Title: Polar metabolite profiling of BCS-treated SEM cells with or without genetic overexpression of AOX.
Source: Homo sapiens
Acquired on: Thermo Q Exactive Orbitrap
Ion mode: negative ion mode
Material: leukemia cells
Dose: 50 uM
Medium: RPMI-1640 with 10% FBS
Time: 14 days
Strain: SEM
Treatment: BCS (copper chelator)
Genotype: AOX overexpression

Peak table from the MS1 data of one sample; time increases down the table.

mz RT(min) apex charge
547.952 2.29 2.4e5 1
241.084 2.29 1.8e5 -
149.000 2.29 1.8e5 -
135.945 2.29 1.6e5 -
187.134 2.29 1.5e5 -
127.076 2.29 1.5e5 -
179.055 2.29 1.4e5 -
425.081 2.29 1.3e5 -
285.125 2.29 1.3e5 -
112.985 2.29 1.2e5 -
547.076 2.29 1.1e5 1
277.511 2.29 1.0e5 -
231.123 2.29 9.9e4 -
527.033 2.29 9.8e4 -
281.161 2.29 9.6e4 -
175.097 2.29 9.5e4 -
149.042 2.29 8.6e4 -
185.986 2.29 8.6e4 -
96.977 2.29 6.9e4 -
513.994 2.29 6.7e4 -
350.045 2.29 6.4e4 -
560.992 2.31 1.5e6 1
480.975 2.31 3.1e5 -
381.091 2.31 1.5e5 -
553.028 2.31 9.3e4 -
423.965 2.31 8.8e4 -
482.971 2.31 8.6e4 -
434.022 2.31 8.4e4 -
254.013 2.31 7.1e4 -
221.999 2.31 6.7e4 -
518.050 2.32 1.3e6 -
214.145 2.32 1.2e6 -
126.995 2.32 1.2e6 1
206.004 2.32 1.1e6 1
197.012 2.32 7.1e5 -
151.051 2.32 5.8e5 -
183.102 2.32 4.6e5 -
443.037 2.32 4.6e5 1
176.035 2.32 4.5e5 -
173.118 2.32 4.2e5 -
256.155 2.32 4.1e5 1
237.124 2.32 3.8e5 -
157.087 2.32 3.5e5 -
398.230 2.32 3.0e5 1
277.010 2.32 3.0e5 -
163.076 2.32 2.4e5 -
312.996 2.32 2.3e5 -
169.087 2.32 2.1e5 -
187.098 2.32 2.0e5 -
258.171 2.32 2.0e5 -
219.023 2.32 1.9e5 -
545.973 2.32 1.9e5 1
122.025 2.32 1.9e5 -
270.044 2.32 1.8e5 -
302.990 2.32 1.7e5 -
130.059 2.32 1.6e5 -
199.097 2.32 1.6e5 -
483.022 2.32 1.5e5 -
334.050 2.32 1.5e5 -
110.991 2.32 1.5e5 -
184.961 2.32 1.5e5 -
336.996 2.32 1.4e5 -
464.301 2.32 1.4e5 -
154.087 2.32 1.4e5 -
173.082 2.32 1.3e5 -
529.997 2.32 1.2e5 1
399.048 2.32 1.2e5 -
147.056 2.32 1.2e5 -
320.089 2.32 1.1e5 -
123.009 2.32 1.1e5 -
112.040 2.32 1.1e5 -
325.165 2.32 1.0e5 -
146.025 2.32 1.0e5 -
428.002 2.32 9.9e4 -
113.061 2.32 9.5e4 -
471.991 2.32 8.3e4 -
315.181 2.32 7.8e4 -
352.047 2.32 7.7e4 -
514.672 2.32 7.6e4 -
241.108 2.32 7.2e4 -
344.035 2.32 6.5e4 -
461.040 2.34 1.3e6 1
515.980 2.34 1.2e6 1
490.881 2.34 5.3e5 1
475.110 2.34 4.3e5 1
373.991 2.34 2.9e5 1
421.017 2.34 2.1e5 -
549.949 2.34 1.9e5 1
232.024 2.34 1.9e5 -
497.092 2.34 1.8e5 -
241.144 2.34 1.3e5 -
385.034 2.34 1.2e5 1
526.165 2.34 1.1e5 -
229.023 2.34 9.9e4 -
253.046 2.34 7.4e4 -
519.069 2.34 7.2e5 1
260.028 2.34 6.1e5 2
350.975 2.34 2.3e5 -
185.082 2.34 2.0e5 -
646.987 2.34 1.9e5 1
199.007 2.34 1.8e5 -
254.698 2.34 1.6e5 3
109.041 2.34 1.3e5 -
242.013 2.34 1.3e5 -
429.022 2.34 1.1e5 1
577.122 2.34 1.0e5 -
348.977 2.34 8.1e4 -
257.175 2.34 7.8e4 -
244.155 2.34 6.7e4 -
346.980 2.34 6.5e4 -
466.986 2.34 6.4e4 -
536.095 2.36 1.2e5 1
131.071 2.37 1.7e5 -
541.050 2.37 9.5e4 -
200.129 2.37 7.9e4 -
243.160 2.37 7.6e4 -
419.003 2.37 6.7e4 -
93.034 2.39 3.2e5 -
169.098 2.39 1.2e5 -
850.614 2.42 7.3e4 -
178.999 2.44 2.8e5 -
172.991 2.44 1.4e5 -
116.035 2.44 6.6e4 -
166.054 2.47 6.5e5 -
366.350 2.47 1.8e5 -
257.981 2.47 1.4e5 -
100.985 2.47 9.8e4 -
172.958 2.47 9.7e4 -
182.009 2.47 6.8e4 -
136.016 2.47 6.8e4 -
111.020 2.47 6.4e4 -
148.999 2.49 1.6e5 -
137.024 2.49 1.4e5 -
147.056 2.49 9.7e4 -
398.969 2.49 9.4e4 -
183.994 2.49 8.1e4 -
136.994 2.52 9.7e5 -
182.987 2.52 7.9e5 -
248.973 2.52 6.9e5 -
179.000 2.52 3.5e5 -
151.040 2.52 3.4e5 -
148.999 2.52 2.7e5 -
135.971 2.52 1.2e5 -
171.012 2.52 7.1e4 -
605.970 2.54 3.3e5 1
337.991 2.54 1.3e5 1
383.976 2.54 2.3e5 -
129.030 2.54 1.0e5 -
93.019 2.54 8.0e4 -
627.954 2.54 6.7e4 -
290.990 2.56 1.1e5 -
382.984 2.57 3.9e5 -
74.991 2.57 2.1e5 -
92.021 2.57 1.5e5 -
170.991 2.57 8.3e4 -
103.040 2.57 8.0e4 -
211.098 2.60 7.8e4 -
135.045 2.60 7.3e4 -
210.023 2.62 1.3e5 -
187.061 2.62 1.2e5 -
201.113 2.62 8.7e4 -
426.956 2.62 8.6e4 -
152.035 2.62 7.1e4 -
123.045 2.62 7.0e4 -
151.001 2.65 1.2e5 -
139.994 2.65 7.0e4 -
398.943 2.65 6.9e4 -
198.954 2.65 6.7e4 -
239.129 2.65 6.4e4 -
148.987 2.67 2.9e5 -
133.994 2.67 2.8e5 -
179.055 2.67 2.4e5 -
149.002 2.67 1.2e5 -
410.959 2.67 1.1e5 -
248.080 2.67 1.0e5 -
149.009 2.67 9.0e4 -
179.976 2.67 6.4e4 -
337.979 2.70 1.1e5 -
169.098 2.70 8.3e4 -
100.985 2.70 7.6e4 -
93.001 2.70 7.5e4 -
199.134 2.70 6.9e4 -
154.015 2.70 6.6e4 -
469.956 2.72 1.9e5 -
83.014 2.72 2.9e5 -
178.928 2.72 1.9e5 -
112.988 2.72 1.3e5 -
148.945 2.72 1.3e5 -
130.017 2.72 9.5e4 -
123.056 2.72 7.8e4 -
173.018 2.72 7.1e4 -
126.011 2.75 1.0e6 -
178.983 2.75 5.1e5 -
179.000 2.75 4.4e5 -
128.009 2.75 3.6e5 -
192.067 2.75 2.5e5 -
76.970 2.75 2.5e5 -
143.071 2.75 2.1e5 -
170.009 2.75 1.7e5 -
171.066 2.75 1.6e5 -
200.002 2.75 1.3e5 -
389.986 2.75 1.0e5 -
159.066 2.75 1.0e5 -
250.144 2.75 9.2e4 -
306.966 2.75 8.3e4 -
365.064 2.75 7.3e4 -
116.035 2.75 7.3e4 -
166.040 2.75 7.2e4 -
178.975 2.75 6.7e4 -
261.937 2.77 1.2e6 1
364.061 2.77 2.9e5 -
310.002 2.77 2.9e5 -
413.942 2.77 2.6e5 -
384.963 2.77 1.6e5 -
180.999 2.77 1.5e5 -
222.972 2.77 1.1e5 -
84.009 2.77 1.0e5 -
96.977 2.77 8.9e4 -
193.061 2.77 7.4e4 -
178.984 2.80 4.6e5 -
151.005 2.80 1.4e5 -
148.945 2.80 1.1e5 -
500.920 2.80 1.1e5 -
429.022 2.80 1.0e5 -
72.009 2.80 8.3e4 -
127.015 2.80 8.2e4 -
113.024 2.80 7.4e4 -
126.905 2.80 7.1e4 -
219.968 2.80 6.9e4 -
345.996 2.80 6.7e4 -
177.092 2.80 6.5e4 -
110.991 2.80 6.4e4 -
468.953 2.82 1.0e6 -
224.977 2.82 9.1e5 -
166.985 2.82 3.3e5 -
178.930 2.82 1.9e5 -
379.007 2.82 1.9e5 -
74.991 2.82 1.7e5 -
484.926 2.82 1.6e5 -
137.997 2.82 8.9e4 -
434.070 2.82 8.8e4 -
155.108 2.82 7.5e4 -
114.019 2.82 7.4e4 -
266.013 2.82 6.7e4 -
448.966 2.85 1.3e6 -
260.028 2.85 5.1e5 2
148.023 2.85 2.0e5 -
549.949 2.85 1.8e5 1
541.050 2.85 1.5e5 -
157.051 2.85 1.3e5 -
185.112 2.85 1.3e5 -
470.949 2.85 1.1e5 -
262.974 2.85 9.0e4 -
257.239 2.85 7.2e4 -
159.102 2.85 7.1e4 -
153.979 2.85 6.9e4 -
180.996 2.87 3.2e5 -
224.986 2.87 1.7e5 -
149.042 2.87 1.4e5 -
151.000 2.87 1.2e5 -
440.954 2.87 9.5e4 -
121.998 2.87 7.4e4 -
218.984 2.87 7.3e4 -
147.986 2.87 7.2e4 -
136.994 2.90 1.2e6 -
519.068 2.90 7.3e5 1
165.992 2.90 4.7e5 -
102.002 2.90 1.9e5 -
577.123 2.90 1.6e5 -
144.030 2.90 1.4e5 -
123.056 2.90 1.0e5 -
225.981 2.90 9.6e4 -
178.051 2.90 9.1e4 -
443.934 2.90 8.6e4 -
120.994 2.90 8.5e4 -
408.004 2.90 8.5e4 -
154.087 2.90 7.6e4 -
124.003 2.90 7.4e4 -
181.061 2.90 7.0e4 -
117.056 2.90 6.9e4 -
228.205 2.90 6.5e4 -
122.995 2.92 4.9e5 -
149.994 2.92 3.0e5 -
165.997 2.92 2.6e5 -
222.970 2.92 1.6e5 -
223.980 2.92 1.5e5 -
714.927 2.92 1.5e5 -
130.017 2.92 1.3e5 -
132.012 2.92 1.2e5 -
122.033 2.92 9.5e4 -
163.051 2.92 6.7e4 -
199.134 2.92 6.4e4 -
194.007 2.92 6.4e4 -
194.011 2.95 1.0e6 -
121.983 2.95 1.7e5 -
536.094 2.95 1.5e5 -
159.066 2.95 1.0e5 -
219.968 2.95 7.0e4 -
444.927 2.95 6.6e4 -
449.969 2.97 2.3e5 -
447.036 2.97 6.7e4 -
150.002 2.97 1.4e6 -
353.049 2.97 9.1e5 1
122.007 2.97 5.8e5 -
179.992 2.97 4.5e5 -
100.040 2.97 3.8e5 -
87.009 2.97 2.6e5 -
260.034 2.97 2.1e5 -
98.025 2.97 1.3e5 -
96.977 2.97 1.1e5 -
127.076 2.97 9.8e4 -
763.565 2.97 8.1e4 -
183.102 2.97 7.9e4 -
218.984 2.97 6.6e4 -
533.991 3.00 3.7e5 -
124.994 3.00 3.6e5 -
442.932 3.00 3.1e5 -
368.965 3.00 2.4e5 1
178.929 3.00 2.0e5 -
199.982 3.00 1.9e5 -
162.993 3.00 1.5e5 -
133.087 3.00 1.3e5 -
163.985 3.00 9.5e4 -
371.016 3.00 8.9e4 -
170.991 3.00 8.8e4 -
116.035 3.02 1.5e5 -
534.994 3.02 1.1e5 -
139.994 3.02 9.5e4 -
133.017 3.02 7.6e4 -
179.988 3.05 4.0e5 -
149.000 3.05 3.0e5 -
81.046 3.05 1.4e5 -
370.973 3.05 8.2e4 -
298.003 3.05 7.9e4 -
522.853 3.05 7.4e4 -
137.024 3.05 6.9e4 -
190.054 3.07 2.6e5 -
180.999 3.07 1.1e5 -
339.029 3.07 7.8e4 -
99.045 3.07 7.1e4 -
109.040 3.07 6.4e4 -
521.991 3.09 2.3e5 -
348.978 3.09 1.0e5 2
121.029 3.10 1.4e6 -
490.880 3.10 8.5e5 1
397.947 3.10 8.0e5 -
256.046 3.10 5.3e5 -
407.001 3.10 3.5e5 -
415.007 3.10 2.3e5 -
110.025 3.10 1.8e5 -
185.118 3.10 9.3e4 -
303.497 3.10 8.4e4 -
346.980 3.10 8.3e4 -
230.986 3.10 6.6e4 -
178.984 3.12 4.5e5 -
179.000 3.12 3.8e5 -
371.066 3.12 1.2e5 -
399.943 3.12 1.1e5 -
209.057 3.12 1.1e5 -
115.004 3.12 8.1e4 -
452.967 3.12 7.1e4 -
93.019 3.12 7.1e4 -
284.956 3.12 6.6e4 -
128.035 3.15 2.7e5 -
244.945 3.15 9.8e4 -
155.071 3.15 7.4e4 -
254.067 3.15 7.0e4 -
480.890 3.17 1.7e5 -
367.017 3.17 6.7e4 -
123.008 3.17 2.1e5 -
154.984 3.17 1.7e5 -
241.144 3.17 8.1e4 -
177.092 3.17 7.5e4 -
179.000 3.20 4.1e5 -
149.000 3.20 2.7e5 -
742.954 3.20 1.3e5 -
127.003 3.20 1.1e5 -
154.966 3.20 8.7e4 -
117.056 3.20 8.7e4 -
96.999 3.20 7.9e4 -
149.009 3.20 7.4e4 -
257.030 3.20 7.2e4 -
449.011 3.20 6.8e4 -
379.991 3.22 2.1e5 -
110.025 3.22 1.9e5 -
170.001 3.22 1.5e5 -
158.127 3.22 1.2e5 -
163.061 3.22 1.1e5 -
137.997 3.22 1.0e5 -
185.118 3.22 8.9e4 -
463.905 3.22 7.5e4 -
122.007 3.25 5.7e5 -
186.114 3.25 3.6e5 -
238.072 3.25 2.9e5 -
149.042 3.25 1.5e5 -
118.041 3.25 9.9e4 -
130.023 3.25 9.9e4 -
458.856 3.27 8.0e4 -
378.988 3.27 1.5e6 -
204.981 3.27 3.6e5 -
